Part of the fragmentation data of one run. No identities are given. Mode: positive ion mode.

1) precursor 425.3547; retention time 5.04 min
312.2182 4
237.0877 2
203.1007 2
195.0737 2
173.0529 2
156.0418 7
155.0384 100
139.0768 4
128.0411 2
127.0388 29
121.0629 2
110.0281 2
109.0245 29
86.0624 2
85.0564 16
82.0281 3
81.0242 29
71.0373 9

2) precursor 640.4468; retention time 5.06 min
640.4467 100
638.4181 2
637.5057 3
637.3809 3
562.4041 2
561.3947 3
267.2126 2
258.0956 3
215.1008 3
209.0532 3
195.0689 3
193.1699 2
185.1055 2
173.1251 9
137.0208 2
119.0445 2
115.0715 4
89.0152 2

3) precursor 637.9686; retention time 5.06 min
636.4291 27
636.3486 19
635.4891 16
635.3643 16
577.3322 15
561.3973 25
387.1863 16
371.2255 25
335.2514 16
251.1063 18
209.0547 20
181.0545 24
173.1249 100
159.1070 14
155.0740 15
133.0479 20
115.0728 27
101.0546 15

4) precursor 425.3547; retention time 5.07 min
295.1298 1
237.0892 2
196.0688 1
173.0517 5
156.0412 10
155.0382 100
128.0417 3
127.1098 2
127.0387 33
123.0036 2
110.0281 3
109.0251 44
86.0595 2
85.0564 22
82.0277 3
81.0242 33
79.0084 2
71.0381 16

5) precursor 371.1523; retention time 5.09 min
371.1518 100
369.4155 31
369.2890 6
369.2637 6
368.4161 58
312.1813 7
179.0737 8
135.0803 6
135.0443 5

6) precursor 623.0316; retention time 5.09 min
623.0309 100
558.0143 31
541.0054 9
540.0029 85
478.9925 4
477.9844 32
475.9874 14
457.9789 6
455.9797 14
415.9660 8
413.9654 8
393.9602 15
353.9415 4
351.9460 5
331.9390 10
289.9255 4
269.9158 4

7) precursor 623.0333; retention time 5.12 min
623.0333 99
559.0190 4
558.0172 36
541.0078 11
540.0022 100
477.9851 31
475.9883 18
457.9744 4
455.9828 18
415.9647 13
413.9683 14
395.9574 4
393.9599 20
353.9471 6
351.9471 7
331.9373 7
289.9283 5
287.9318 4

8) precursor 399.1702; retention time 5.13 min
399.1696 100
319.2061 10
209.0550 11
197.0996 4
197.0526 4
177.0572 4
175.0860 4
169.0602 4
160.9189 5
147.0863 5
144.9033 6
142.9038 35
123.0429 4
123.0021 3

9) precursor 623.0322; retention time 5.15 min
623.0320 100
559.0228 5
558.0145 36
541.0057 13
540.0018 91
478.9823 5
477.9838 39
475.9876 20
455.9830 14
415.9619 12
413.9705 12
393.9609 16
351.9479 9
331.9395 11
289.9254 8

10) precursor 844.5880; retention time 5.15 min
844.5899 100
795.5416 6
737.5096 8
680.4649 6
621.4222 9
563.3698 12
561.3605 4
505.3302 7
447.2887 10
423.1910 5
390.2461 5
389.2356 9
313.1822 5
233.1516 8
175.1055 13
117.0517 20
99.0375 11
86.9993 5

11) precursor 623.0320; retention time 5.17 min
623.0328 100
559.0191 3
558.0156 26
541.0047 8
540.0032 79
478.9847 4
477.9844 31
475.9894 15
457.9767 5
455.9800 13
415.9641 9
413.9676 11
393.9602 12
351.9453 7
331.9393 9
289.9280 4
287.9297 4
269.9188 4

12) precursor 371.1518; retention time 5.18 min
371.1528 32
369.3821 58
368.8807 3
368.3795 100
324.3106 4
313.3141 11
312.3081 27
256.2422 9
209.0530 3
200.1760 3
163.0814 4
130.1224 27
124.0477 3

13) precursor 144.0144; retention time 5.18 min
144.0143 25
131.9252 8
125.9990 20
123.9277 6
121.9276 40
114.9875 10
112.9898 100
111.9828 28
103.9149 5
98.9824 6
85.9722 4
70.9470 5

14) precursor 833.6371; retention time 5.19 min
833.6367 100
831.6169 3
831.4728 1
830.6510 1
830.5721 1
795.5481 1
737.5181 1
623.4343 1
621.4138 1
447.3516 1
429.2767 1
421.2255 1
409.2052 1
341.2572 1
209.1374 1
184.0431 1
175.1049 2
97.0233 1

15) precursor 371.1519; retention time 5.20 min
371.1529 54
369.4182 27
369.3835 34
369.2832 9
368.4150 51
368.3775 100
313.3095 11
312.3104 13
256.2442 11
235.1092 6
200.1758 9
179.0391 6
161.0661 6
130.1228 9
124.0494 7
123.0447 8
97.0220 5
95.0390 5

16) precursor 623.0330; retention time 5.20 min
623.0330 100
558.0140 29
541.0028 10
540.0032 81
477.9832 24
475.9881 19
457.9796 4
455.9838 16
415.9620 9
413.9698 10
393.9599 11
353.9442 4
351.9485 6
331.9412 6
329.9435 4
289.9273 7
269.9168 4

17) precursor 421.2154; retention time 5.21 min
419.2691 3
403.1856 2
359.1679 2
343.2622 2
342.2569 18
341.2527 100
339.1494 2
237.0869 2
173.0518 3
155.0379 53
135.0802 2
127.0388 26
123.0452 2
109.0589 2
109.0248 38
85.0572 3
81.0244 34
71.0375 5

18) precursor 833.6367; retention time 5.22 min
833.6385 100
831.6165 1
831.4899 2
444.2051 1
443.2074 2
421.2155 2
409.1706 2
407.1981 2
389.2420 2
341.2513 4
308.1558 1
203.1526 1
195.1133 1
184.0427 2
173.0477 1
139.0431 1
117.0536 3
101.0181 2

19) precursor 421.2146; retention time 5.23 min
421.2129 3
419.2414 3
344.2616 1
343.2584 2
342.2581 20
341.2538 100
209.0539 1
173.0508 1
155.0389 33
127.0391 18
124.0468 1
109.0250 31
107.0453 1
99.0381 2
95.0428 2
85.0556 6
81.0243 22
71.0381 2

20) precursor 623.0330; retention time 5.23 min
623.0320 100
558.0145 31
541.0067 11
540.0028 93
478.9712 6
477.9833 33
475.9907 18
457.9738 6
455.9811 20
415.9627 13
413.9694 10
393.9597 16
353.9443 7
351.9471 10
333.9345 5
331.9381 9
289.9270 6
125.9562 5

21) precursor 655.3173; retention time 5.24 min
655.3154 43
601.2623 7
600.2584 28
599.2507 100
544.1917 15
543.1891 92
487.1236 11
370.1733 8
369.1715 47
314.1075 12
313.1042 46
283.0925 20
231.0533 5
227.0244 12
180.9971 28
174.9883 8
147.0815 5
83.0044 7

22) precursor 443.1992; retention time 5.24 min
443.1981 100
441.3416 2
441.2964 2
441.2478 2
363.2406 5
321.1905 2
299.1783 1
283.1048 1
253.0835 1
237.0898 3
193.0546 1
155.0375 2
142.9049 20
124.0495 2
123.0047 2
107.0446 2
102.0859 1
99.0032 2

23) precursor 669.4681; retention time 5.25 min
669.4706 100
667.5319 6
667.3303 6
666.5087 3
656.3146 10
655.3152 30
600.2682 3
599.2639 7
543.1940 6
369.1761 4
313.1034 4
231.1701 5
209.0477 3
173.1223 13
155.0385 3
131.0353 4
115.0728 7
80.9858 6

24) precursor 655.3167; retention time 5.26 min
655.3198 56
653.3245 7
601.2523 6
600.2552 31
599.2549 100
544.1906 33
543.1878 73
487.1274 13
370.1735 19
369.1716 63
313.1061 44
283.0913 26
257.0378 12
237.0894 6
227.0218 12
180.9977 18
174.9859 8
83.0028 7

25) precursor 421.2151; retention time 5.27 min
421.2092 8
419.2351 6
419.1606 3
365.2148 3
363.2422 3
363.1675 3
342.2568 22
341.2534 100
237.0870 3
209.0547 3
179.0818 3
173.0523 3
155.0377 56
127.0387 25
124.0492 3
123.0817 3
109.0245 34
81.0243 25

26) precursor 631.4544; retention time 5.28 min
631.4556 100
629.5229 10
629.4830 8
629.4443 6
629.4088 5
571.5014 5
403.2415 7
385.2893 4
311.1325 4
253.0852 5
237.0863 4
197.0529 4
195.0718 4
184.0459 4
179.0354 4
151.1115 3
133.0515 4
123.0430 5

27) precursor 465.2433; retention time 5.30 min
463.3647 3
463.2686 2
463.2227 1
387.2860 4
386.2867 24
385.2821 100
299.3343 1
298.3306 3
293.1227 1
270.3005 1
242.2641 1
223.0719 1
214.2286 3
124.0506 1

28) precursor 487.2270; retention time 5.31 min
487.2268 100
485.3803 1
485.2555 2
448.3449 6
447.3374 18
419.3571 2
407.2654 5
383.2676 2
368.2743 2
367.2733 6
319.2073 2
255.0985 2
223.0645 2
177.0980 2
173.0502 3
142.9041 9
121.0269 1
109.0614 2

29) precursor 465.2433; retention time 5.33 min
463.2595 2
407.2014 1
387.2930 3
386.2847 22
385.2822 100
299.0436 1
298.3330 3
270.2965 1
242.2611 1
235.1094 1
214.2285 4
193.0592 1
181.0567 1
177.0583 1
124.0477 1

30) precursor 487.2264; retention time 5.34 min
487.2270 100
485.3134 4
485.2780 3
448.3484 8
447.3390 57
419.3579 5
407.2649 4
383.2704 2
367.2697 7
255.1021 2
235.1208 3
197.0525 3
195.0721 3
142.9056 9
137.0194 4
123.0797 3
123.0443 3
109.0611 3

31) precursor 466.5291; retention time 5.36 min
466.5278 100
464.5123 2
464.2636 1
386.2838 7
385.2818 34
385.1586 1
298.3302 4
270.3002 1
242.2629 2
237.0867 1
223.0669 1
214.2300 3
209.0516 1
205.0995 1
193.0522 1
179.0345 1
155.0409 1
124.0529 1

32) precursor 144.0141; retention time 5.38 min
144.0131 27
125.9990 11
123.9311 4
122.9338 4
121.9287 62
114.9863 9
113.9920 7
112.9901 100
111.9819 20
103.9147 7
98.9840 6
80.0042 3

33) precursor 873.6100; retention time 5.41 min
873.6076 100
853.5833 5
795.5513 6
680.4664 5
679.4618 6
621.4135 6
575.2866 5
563.3772 6
531.2586 5
505.3230 6
447.2869 6
233.1523 9
197.0903 5
186.0974 13
175.1035 8
157.0908 6
117.0536 17
115.0344 5

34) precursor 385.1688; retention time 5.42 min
385.1687 100
383.3898 4
255.1027 9
237.0908 9
219.0783 4
183.0345 6
179.0810 4
179.0414 6
165.0972 4
137.0600 3
124.0491 4
123.0039 3
121.0644 5
121.0263 5
115.0369 4
111.0023 4
105.0300 3
99.0373 4

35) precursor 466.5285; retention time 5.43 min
466.5287 100
386.2821 1
386.1729 2
385.2876 3
385.1679 7
299.3301 1
298.3307 3
295.1359 1
271.3006 1
270.2994 1
265.0864 1
235.1115 1
214.2298 2
212.2087 1
209.0569 1
165.0577 1
89.0160 1
85.0591 1

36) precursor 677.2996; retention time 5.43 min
677.2991 100
675.5169 1
663.4547 2
622.2412 3
621.2336 6
607.3976 2
551.3238 2
496.2708 2
473.3357 1
471.1253 3
410.1716 3
409.1669 11
327.1874 6
221.1157 1
177.0841 3
133.0506 4
113.0194 1
89.0158 3

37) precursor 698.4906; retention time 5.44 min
698.4896 100
696.5699 4
696.5309 4
695.4484 5
606.4250 8
605.4250 35
395.1599 4
385.1658 5
357.1359 3
311.1304 3
231.1737 6
177.0835 4
173.1242 13
137.0214 4
124.0497 4
123.0045 3
115.0722 6
104.0316 3

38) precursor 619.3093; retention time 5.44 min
619.3085 100
617.4668 7
558.0170 24
541.0044 7
540.0029 63
499.3564 5
477.9825 29
475.9876 14
457.9745 5
455.9818 13
415.9624 11
413.9705 10
395.9597 5
393.9598 14
373.9554 4
351.9518 5
331.9372 5
289.9265 5

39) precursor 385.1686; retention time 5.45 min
385.1683 100
383.1636 2
326.1558 2
255.0993 6
253.0831 2
237.0881 3
223.0725 3
197.0508 3
183.0369 2
181.0559 2
177.0587 3
163.0836 3
147.0454 2
137.0285 3
124.0494 3
123.0461 2
111.0431 3
98.9421 5

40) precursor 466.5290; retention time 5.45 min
466.5284 100
464.5130 1
426.1991 1
386.1715 2
385.2828 2
385.1695 9
299.3336 1
298.3304 3
270.2934 1
242.2658 2
238.0915 1
237.0915 1
223.0811 1
214.2286 2
209.0519 1
179.0781 1
144.0179 1
123.0041 2

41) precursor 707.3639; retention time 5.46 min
707.3638 100
705.5295 1
705.3856 2
704.5486 1
607.4285 3
605.4355 1
587.4125 3
495.2683 1
385.1679 3
323.1319 1
307.2446 2
293.1136 1
227.1809 1
209.0526 1
184.1057 1
123.0425 1
123.0087 2
122.0575 1

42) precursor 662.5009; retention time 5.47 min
662.5013 20
659.4993 2
608.4003 4
607.3887 6
562.3929 3
561.4019 2
552.3300 8
551.3244 16
543.3905 3
525.2847 3
521.4512 4
496.2724 3
495.2607 25
440.1977 2
439.1971 9
137.0991 2
137.0283 6
136.0266 100

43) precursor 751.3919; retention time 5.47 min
751.3897 100
749.5327 3
749.4099 2
651.4572 2
650.4465 1
649.4503 2
631.4403 1
391.1902 1
387.1657 1
385.1717 3
329.1441 2
237.0910 1
223.0660 2
184.0437 2
153.0598 2
137.0212 2
132.0294 2
88.0684 3

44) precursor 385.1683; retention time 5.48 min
385.1682 100
383.4031 16
383.2639 4
383.1908 3
382.3930 33
255.1043 4
214.1916 5
209.0517 4
197.0520 7
179.0422 4
151.0425 3
137.0221 5
123.0794 3
123.0407 4
123.0072 4
116.0671 3
109.0258 4
97.0238 4

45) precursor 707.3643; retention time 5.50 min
707.3652 100
705.5202 6
705.3894 2
587.3997 2
551.3212 4
495.2585 2
385.1736 5
383.1942 2
381.1846 2
307.2501 2
253.1223 2
237.0863 2
230.1181 2
181.0530 3
179.0413 3
158.1231 2
144.0179 2
123.0042 2

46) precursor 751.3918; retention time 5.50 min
751.3915 100
749.5491 4
749.4088 4
749.3580 3
749.0125 2
748.5385 2
650.4537 2
523.3692 3
387.1835 2
386.1652 2
385.1687 2
311.1348 2
211.0727 2
184.0462 4
167.0711 2
132.0305 3
123.0039 3
88.0682 2

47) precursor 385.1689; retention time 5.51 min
385.1695 85
383.3967 46
383.1761 5
382.3948 100
382.3130 3
237.0889 4
215.1954 8
214.1942 20
200.2119 10
197.0890 3
197.0522 4
195.0754 4
183.0341 4
123.0799 4
123.0443 5
123.0033 9
101.0175 3
88.0282 3

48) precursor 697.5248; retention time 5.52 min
697.5245 100
695.5167 2
695.3480 1
694.5663 1
605.4288 1
385.1701 3
335.1707 1
323.1295 1
309.1573 1
271.0932 1
255.2118 1
237.0860 1
223.0735 1
197.0492 1
195.0706 1
173.1249 1
153.0178 1
101.0180 1

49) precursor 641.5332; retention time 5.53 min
641.5334 100
639.5323 1
639.4836 1
639.4100 2
639.3510 1
562.3975 1
561.3908 3
474.3479 1
385.1693 2
373.1922 1
283.0981 1
258.0928 1
237.0891 2
209.0539 1
195.0731 1
181.0542 1
166.0667 1
137.0244 1

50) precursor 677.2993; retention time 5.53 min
677.2982 100
675.4700 8
675.4143 4
674.5590 4
674.4904 7
621.2411 6
607.3947 5
551.3282 7
495.2609 8
410.1744 4
409.1676 12
284.1618 6
283.1580 10
223.0717 5
133.0514 6
123.0039 5
115.0494 6
89.0166 4

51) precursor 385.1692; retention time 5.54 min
385.1691 100
383.1726 33
382.3960 8
303.2135 7
255.0973 15
237.0908 5
215.1925 4
183.0363 9
181.0516 6
179.0753 4
174.9603 4
142.9040 30
139.0401 6
135.0450 5
124.0513 5
123.0428 9
113.0245 5
98.9435 9

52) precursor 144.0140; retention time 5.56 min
144.0150 27
131.9249 7
126.0003 28
123.9264 7
121.9281 61
113.9906 7
112.9898 100
111.9820 29
105.9131 10
98.9845 7
80.0033 9

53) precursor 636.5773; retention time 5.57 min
636.5842 31
634.4658 17
634.3563 17
633.4764 18
633.3365 16
357.1335 13
349.2186 14
329.1472 17
284.1616 34
283.1584 100
239.1269 14
237.0886 15
235.1040 13
177.0808 38
137.0205 14
133.0507 84
89.0158 33
88.0674 13

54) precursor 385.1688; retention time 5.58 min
385.1695 100
383.1751 60
382.3947 5
239.0668 4
237.0887 10
198.0536 4
183.0354 12
163.0411 4
160.9177 7
153.0607 4
144.9018 4
142.9045 47
139.0392 5
138.0288 4
137.0208 8
123.0038 8
101.0158 5
98.9426 4

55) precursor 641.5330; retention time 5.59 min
641.5308 100
639.5127 9
639.3679 11
513.2527 8
385.1791 7
384.1757 5
383.1802 11
329.1494 8
293.1177 6
255.1046 5
253.0851 5
251.1029 5
223.1056 6
209.0535 5
197.0513 9
166.0678 5
137.0232 6
123.0415 8

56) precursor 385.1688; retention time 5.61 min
385.1673 100
383.3081 5
383.1753 57
382.4302 5
299.0897 5
255.1004 9
237.0844 8
209.0556 8
181.0529 4
159.0851 5
155.0411 4
144.8998 6
142.9035 36
137.0211 8
133.0662 4
124.0437 4
123.0066 6
113.0179 5

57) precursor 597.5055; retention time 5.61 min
597.5059 100
595.4819 1
595.3835 1
595.3129 1
429.3131 1
329.1447 1
307.1412 1
295.1382 1
265.0831 1
253.0924 1
240.1339 1
237.0895 1
193.0540 1
181.0550 1
125.0546 1
124.0502 11
122.0585 3
99.0029 1

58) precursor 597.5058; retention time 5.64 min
597.5056 100
595.4879 1
595.3672 1
429.3084 1
363.1613 1
307.0935 1
181.0555 1
125.0507 1
124.0500 18
123.0030 1
122.0593 5

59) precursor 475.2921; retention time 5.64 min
473.3391 8
420.2285 2
419.2258 6
404.1927 2
365.1613 2
364.1657 18
363.1600 75
348.1221 2
325.1098 5
323.1325 2
308.0980 16
307.0949 99
252.0290 10
251.0266 100
174.9817 3
147.0853 3
137.0229 2
123.0425 3

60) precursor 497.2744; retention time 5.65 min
497.2755 100
495.4389 4
495.3084 3
495.2522 5
494.5605 5
442.2198 5
441.2088 43
385.1408 2
367.1544 3
325.1465 3
253.0857 3
237.0873 9
209.0558 3
195.0718 3
193.0565 2
163.0434 3
123.0045 5
102.0846 3

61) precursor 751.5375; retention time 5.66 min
751.5357 100
750.0261 5
749.5486 10
749.4111 7
748.5452 13
498.3076 6
497.2944 10
496.2910 7
495.2845 7
437.2067 3
385.1670 3
341.1430 3
329.1478 4
197.0514 3
195.0704 3
132.0304 6
123.0040 4
88.0679 5

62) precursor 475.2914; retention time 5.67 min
475.2874 1
473.3434 5
420.2303 2
419.2254 2
365.1645 2
364.1641 16
363.1606 62
348.1219 1
325.1044 2
308.0981 16
307.0935 93
292.0559 3
269.0340 3
253.0336 1
252.0289 13
251.0256 100
174.9888 2
147.0841 2

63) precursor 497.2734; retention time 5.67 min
497.2756 100
495.5648 2
495.4336 7
495.2833 2
494.5457 2
442.2127 10
441.2088 34
385.1418 3
307.1363 2
267.0967 3
251.1060 2
237.0912 4
235.1113 3
195.0717 2
193.0562 2
181.0554 3
137.0214 2
123.0036 6

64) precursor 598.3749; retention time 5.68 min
596.4070 1
595.4838 2
595.3774 1
595.3490 1
595.2994 1
429.3110 2
364.1623 1
363.1600 6
329.1468 1
307.0927 2
223.0742 1
139.0398 1
127.0863 2
125.0527 9
124.0499 100
123.0592 3
123.0040 2
122.0587 27

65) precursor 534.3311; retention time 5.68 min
531.3881 2
497.2733 22
476.2959 2
475.2905 5
441.2090 4
420.2299 6
419.2265 25
381.1742 3
365.1685 3
364.1644 25
363.1601 100
325.1074 2
309.1005 2
308.0971 12
307.0933 65
252.0298 4
251.0263 29
123.0038 2

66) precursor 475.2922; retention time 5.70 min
473.3350 3
419.2304 5
404.1862 2
365.1661 4
364.1632 12
363.1601 59
348.1228 3
325.1076 2
308.0981 18
307.0938 80
269.0410 2
253.0333 2
252.0297 14
251.0259 100
197.0529 1
181.0550 1
174.9854 2
147.0854 2

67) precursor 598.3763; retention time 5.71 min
595.3543 2
497.2717 1
487.3784 2
419.2296 2
363.1604 5
329.1487 1
325.1431 1
311.1297 1
307.0925 2
193.0560 1
181.0552 2
165.0621 3
125.0529 7
125.0230 2
124.0497 100
123.0582 2
123.0055 2
122.0586 23

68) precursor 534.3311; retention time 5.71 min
531.3500 2
498.2763 2
497.2733 18
475.2925 3
441.2108 3
421.2373 2
420.2315 7
419.2256 23
365.1655 3
364.1632 19
363.1602 100
309.1115 2
308.0964 12
307.0937 54
293.1219 2
282.2621 3
252.0323 3
251.0262 24

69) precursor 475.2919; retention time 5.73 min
473.3402 4
473.2780 2
419.2244 4
365.1673 2
364.1627 14
363.1609 59
348.1212 2
325.1095 3
309.1016 2
308.0976 11
307.0938 76
292.0559 1
269.0383 3
252.0299 16
251.0266 100
174.9874 1
137.0237 2
123.0051 3

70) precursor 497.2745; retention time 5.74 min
497.2746 100
495.2469 8
494.5544 8
442.2106 7
441.2104 41
437.2342 4
385.1449 5
323.1342 5
255.0982 5
237.0869 13
223.0762 4
221.0937 6
209.0528 8
205.0549 5
197.0504 6
195.0739 5
179.0377 5
123.0038 9

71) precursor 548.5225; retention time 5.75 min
545.4017 4
545.3417 3
363.1593 8
325.2635 4
319.0995 4
237.0869 3
209.0546 3
196.1003 10
195.0978 100
194.0999 3
193.0553 4
177.0865 12
177.0628 4
151.0632 10
134.0559 3
133.0509 41
107.0295 6
89.0162 32

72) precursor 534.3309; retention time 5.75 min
532.4792 3
532.3726 4
531.3909 4
497.2739 17
475.2926 4
441.2102 4
420.2275 5
419.2278 18
365.1678 3
364.1636 22
363.1609 100
308.0967 7
307.0951 54
282.2619 4
252.0314 7
251.0256 27
195.0981 4
123.0058 3

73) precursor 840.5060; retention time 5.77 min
840.5069 82
761.5158 11
760.5064 21
718.5254 9
717.5241 31
716.5194 59
694.4600 9
693.4560 14
663.4678 14
662.4678 46
661.4639 100
660.4548 7
647.4434 16
646.4390 36
606.4003 8
605.3932 26
604.3910 62
562.3412 12

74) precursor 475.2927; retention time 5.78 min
473.3420 8
419.2293 9
364.1635 12
363.1609 77
348.1236 5
325.1097 3
308.1015 15
307.0950 100
253.0330 4
252.0289 9
251.0270 95
197.0515 3
191.0387 3
181.0543 3
147.0843 3
123.0039 3
109.0251 3
97.0214 3

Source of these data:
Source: Pseudo-nitzschia multistriata
Mass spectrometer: impact HD
Material: culture supernatant (exometabolome)
Extract: methanol; C18 solid phase extraction
Data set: Pseudo-nitzschia multistriata
